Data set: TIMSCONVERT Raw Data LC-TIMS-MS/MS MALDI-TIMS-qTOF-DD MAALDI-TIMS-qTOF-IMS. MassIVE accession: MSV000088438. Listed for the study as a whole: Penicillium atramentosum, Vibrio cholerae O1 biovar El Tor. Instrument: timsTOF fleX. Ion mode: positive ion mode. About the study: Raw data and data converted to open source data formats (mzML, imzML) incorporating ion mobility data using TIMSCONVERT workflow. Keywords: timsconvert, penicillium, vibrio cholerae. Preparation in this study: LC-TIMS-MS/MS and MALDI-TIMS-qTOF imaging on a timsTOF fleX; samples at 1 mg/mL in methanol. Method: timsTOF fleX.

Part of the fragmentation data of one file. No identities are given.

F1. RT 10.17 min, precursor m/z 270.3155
>50%:
270.3166 270.3192
<10%:
186.2195 186.2238 186.2260

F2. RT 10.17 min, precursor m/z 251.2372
>50%:
251.2393
10-50%:
107.0493 110.1071 111.0793 111.0826 123.1210 167.1474
<10%:
180.1222

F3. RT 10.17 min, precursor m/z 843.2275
>50%:
133.0870 145.1245 840.9132
10-50%:
101.0963 101.0979 103.0777 133.0852 133.0888 133.0907 145.1226 247.1929 840.9178 840.9224 841.2570

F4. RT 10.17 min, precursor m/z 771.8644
>50%:
101.0979 103.0761 129.0939 133.0870 133.0888 145.1245 145.1264 205.1476 307.7285
10-50%:
133.0852 147.1073 343.7596 358.7657 380.7790

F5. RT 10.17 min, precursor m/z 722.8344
>50%:
101.0963 101.0979 103.0761 103.0777 133.0888 145.1264 203.1696
10-50%:
129.0939 133.0870 145.1245 145.1283 189.1486 189.1508 285.7134

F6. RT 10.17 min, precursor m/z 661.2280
>50%:
101.0979 103.0777 133.0870 133.0888 149.0244 149.0263
10-50%:
101.0994 103.0761 133.0852 149.0282 189.1530 361.9305 431.9223 483.0657

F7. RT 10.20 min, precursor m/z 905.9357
>50%:
103.0777 263.7037 396.2589
10-50%:
101.0979 104.0797 117.0945 133.0907 418.3002 574.3846 761.5578 864.5720 904.3048 905.9403 905.9451

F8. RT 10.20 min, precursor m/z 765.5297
>50%:
765.5314 765.5358
10-50%:
133.0888 151.0821 177.1147 189.1313 193.0546 341.1832 351.2241 483.0588 731.5294 765.5227 765.5270 765.5402

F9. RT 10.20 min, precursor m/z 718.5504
>50%:
133.0888 716.5535
10-50%:
133.1052 177.1168 221.1445 503.3104 676.0430 700.5273 716.5450 716.5662 718.5600
<10%:
177.7905 195.1240 506.2822

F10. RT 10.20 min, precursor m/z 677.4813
>50%:
677.4736 677.4819
10-50%:
127.0427 677.4777 677.4860 677.4901
<10%:
131.0711 400.1786 425.3300 454.1663 504.2646 511.2581 526.2811 585.3018

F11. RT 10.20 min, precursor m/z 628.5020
>50%:
628.4997 628.5037
10-50%:
133.0870 133.0888 415.2548 415.2580 415.2612 628.4957 628.5076
<10%:
133.0907 177.1147 415.2515 416.2536 416.2601

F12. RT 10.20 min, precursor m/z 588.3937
>50%:
133.0888
10-50%:
101.0645 101.0772 101.0931 103.0408 105.0558 145.1188 145.1226 173.1185 227.1681 368.1986 423.2565 423.3053 546.3865
